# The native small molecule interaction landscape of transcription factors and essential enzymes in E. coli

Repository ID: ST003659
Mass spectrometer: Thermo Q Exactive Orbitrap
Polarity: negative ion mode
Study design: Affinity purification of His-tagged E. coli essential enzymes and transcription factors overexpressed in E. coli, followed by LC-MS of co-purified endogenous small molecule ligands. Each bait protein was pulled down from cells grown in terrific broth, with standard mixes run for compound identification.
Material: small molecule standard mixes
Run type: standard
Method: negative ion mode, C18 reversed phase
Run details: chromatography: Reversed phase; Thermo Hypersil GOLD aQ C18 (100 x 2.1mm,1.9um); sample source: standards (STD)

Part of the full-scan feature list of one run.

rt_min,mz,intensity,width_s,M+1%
5.57,341.269,1.0e5,11,-
5.57,492.857,7.4e4,35,-
5.57,784.767,5.4e4,14,-
5.57,307.077,4.9e4,9,-
5.58,291.946,5.6e4,27,-
5.58,433.847,5.6e4,20,-
5.58,204.983,4.8e4,19,-
5.61,752.756,5.2e4,12,-
5.63,395.316,1.1e5,20,-
5.63,782.769,9.1e4,43,-
5.65,334.941,1.1e5,56,-
5.65,576.828,1.0e5,92,-
5.65,427.200,6.9e4,19,-
5.65,798.746,6.8e4,13,-
5.65,850.753,6.4e4,10,-
5.65,586.796,4.8e4,11,-
5.65,393.897,4.1e4,5,-
5.65,323.884,4.0e4,9,-
5.66,305.051,5.3e4,11,-
5.66,276.970,4.8e4,9,-
5.66,608.819,4.1e4,7,-
5.68,718.801,8.1e4,78,-
5.68,602.807,7.1e4,88,-
5.68,439.342,5.1e4,14,-
5.69,510.834,8.6e4,107,-
5.69,926.704,8.5e4,71,-
5.69,406.891,7.3e4,10,-
5.69,371.872,6.8e4,28,-
5.69,292.938,6.4e4,128,-
5.69,342.944,5.8e4,10,-
5.69,826.746,5.5e4,11,-
5.69,576.809,4.1e4,5,-
5.71,910.726,9.7e4,46,-
5.71,264.935,8.7e4,157,-
5.71,720.800,7.5e4,6,-
5.71,589.830,7.3e4,100,-
5.71,508.873,6.7e4,63,-
5.71,546.816,6.6e4,6,-
5.71,440.843,6.4e4,74,-
5.71,411.347,6.4e4,16,-
5.71,457.830,6.2e4,23,-
5.71,570.812,4.7e4,10,-
5.71,405.285,4.7e4,8,-
5.73,590.789,1.1e5,112,-
5.73,484.835,7.8e4,117,-
5.73,577.801,7.0e4,27,-
5.73,556.821,5.9e4,44,-
5.73,482.838,4.9e4,7,-
5.74,637.782,1.1e5,111,-
5.74,355.321,1.0e5,10,-
5.74,672.798,1.0e5,88,-
5.74,505.879,8.2e4,119,-
5.74,738.777,7.7e4,7,-
5.74,590.842,7.1e4,12,-
5.74,814.718,5.9e4,13,-
5.74,782.716,5.6e4,12,-
5.74,325.238,4.3e4,7,-
5.74,308.962,4.0e4,8,-
5.76,634.837,1.1e5,103,-
5.76,387.275,9.3e4,53,-
5.76,834.713,8.8e4,96,-
5.76,429.285,6.9e4,9,-
5.77,848.743,7.7e4,8,-
5.77,313.274,5.6e4,14,-
5.79,355.285,8.6e4,15,-
5.79,466.843,7.6e4,65,-
5.79,752.754,5.8e4,12,-
5.81,633.820,1.1e5,114,-
5.81,174.894,8.2e4,106,-
5.81,426.908,6.2e4,14,-
5.81,818.735,5.2e4,17,-
5.82,273.223,7.2e4,7,-
5.82,784.764,5.8e4,9,-
5.82,283.227,5.6e4,15,-
5.82,364.864,5.6e4,8,-
5.82,285.040,5.2e4,19,-
5.82,562.867,4.7e4,15,-
5.84,585.791,8.4e4,46,-
5.84,980.647,8.1e4,64,-
5.84,504.834,7.8e4,44,-
5.84,305.051,6.9e4,7,-
5.84,415.233,5.2e4,13,-
5.84,182.945,5.1e4,14,-
5.84,754.755,5.1e4,8,-
5.84,520.892,4.9e4,6,-
5.85,448.843,1.0e5,88,-
5.85,516.825,9.2e4,71,-
5.85,456.334,8.0e4,36,-
5.85,301.216,6.8e4,4,-
5.85,736.774,6.2e4,49,-
5.85,470.837,6.1e4,11,-
5.85,427.342,5.7e4,10,-
5.85,397.331,5.4e4,9,-
5.87,356.087,7.4e4,11,-
5.87,737.779,7.3e4,32,-
5.87,653.760,5.5e4,18,-
5.87,476.848,5.4e4,8,-
5.89,825.748,8.7e4,62,-
5.89,765.777,6.1e4,12,-
5.89,367.284,5.5e4,11,-
5.90,339.919,1.1e5,161,-
5.90,423.347,7.5e4,10,-
5.90,551.851,7.4e4,74,-
5.90,648.852,6.1e4,10,-
5.90,978.706,5.5e4,12,-
5.90,511.399,5.1e4,13,-
5.90,453.841,4.4e4,8,-
5.90,465.233,4.3e4,15,-
5.92,782.769,8.0e4,44,-
5.92,720.797,7.1e4,10,-
5.92,505.808,5.4e4,11,-
5.93,325.274,1.0e5,12,-
5.93,792.790,7.6e4,76,-
5.93,423.274,5.7e4,7,-
5.93,441.835,4.9e4,11,-
5.93,670.761,4.6e4,8,-
5.96,327.254,1.0e5,13,-
5.96,523.339,1.0e5,4,-
5.96,687.273,1.0e5,4,-
5.96,436.866,9.4e4,67,-
5.96,653.298,9.0e4,4,-
5.96,912.721,7.1e4,30,-
5.96,623.352,6.5e4,4,-
5.96,638.832,6.4e4,44,-
5.96,369.300,6.3e4,38,-
5.96,437.867,5.8e4,29,-
5.96,878.753,5.5e4,8,-
5.96,199.096,4.2e4,11,-
5.98,432.909,1.1e5,123,-
5.98,524.850,1.1e5,104,-
5.98,459.121,1.0e5,6,-
5.98,439.379,8.9e4,24,-
5.98,443.301,5.5e4,12,-
5.98,441.126,5.0e4,32,-
5.98,682.804,4.4e4,6,-
5.99,750.796,5.5e4,14,-
6.01,910.713,1.1e5,74,-
6.01,499.824,6.8e4,12,-
6.01,826.747,6.1e4,29,-
6.01,738.776,5.6e4,20,-
6.01,628.808,5.2e4,8,-
6.01,304.768,5.1e4,7,-
6.03,305.055,8.4e4,12,-
6.03,379.321,6.6e4,9,-
6.03,224.973,5.6e4,12,-
6.03,420.908,5.4e4,7,-
6.03,233.154,5.2e4,9,-
6.03,439.342,5.0e4,10,-
6.03,684.762,4.9e4,9,-
6.04,560.850,5.7e4,16,-
6.04,505.265,5.4e4,15,-
6.06,304.774,8.4e4,36,-
6.07,938.725,1.1e5,103,-
6.07,383.353,8.8e4,10,-
6.07,263.930,5.1e4,7,-
6.07,572.866,4.4e4,6,-
6.09,511.293,9.3e4,9,-
6.09,453.358,6.9e4,7,-
6.09,449.239,5.6e4,10,-
6.09,546.816,5.3e4,18,-
6.09,227.165,5.2e4,12,-
6.09,445.244,5.0e4,15,-
6.10,850.690,9.7e4,93,-
6.10,352.856,8.9e4,85,-
6.10,720.745,7.7e4,64,-
6.10,423.888,5.1e4,10,-
6.10,698.745,5.1e4,16,-
6.12,456.857,1.1e5,100,-
6.12,437.363,1.1e5,18,-
6.12,698.780,1.0e5,54,-
6.12,383.175,9.7e4,8,-
6.12,404.860,5.6e4,8,-
6.12,608.818,5.1e4,20,-
6.12,227.128,5.0e4,8,-
6.12,785.769,4.1e4,6,-
6.14,312.904,1.1e5,122,-
6.14,426.839,7.5e4,93,-
6.14,572.797,6.7e4,74,-
6.14,629.808,5.8e4,30,-
6.14,459.085,4.6e4,13,-
6.15,809.770,1.1e5,62,-
6.15,654.810,1.0e5,85,-
6.15,481.838,1.0e5,65,-
6.15,383.316,9.7e4,13,-
6.15,336.956,5.8e4,5,-
6.15,271.118,5.5e4,17,-
6.15,648.851,5.3e4,23,-
6.15,307.922,5.1e4,20,-
6.15,893.736,4.7e4,8,-
6.15,340.293,4.6e4,15,-
6.17,578.844,1.1e5,67,-
6.17,481.389,6.5e4,9,-
6.17,343.285,5.4e4,8,-
6.17,454.272,4.6e4,9,-
6.20,538.848,5.2e4,13,-
6.20,155.070,4.8e4,5,-
6.20,232.946,4.4e4,8,-
6.21,305.055,8.5e4,49,-
6.21,175.016,8.0e4,158,-
6.21,782.756,6.8e4,9,-
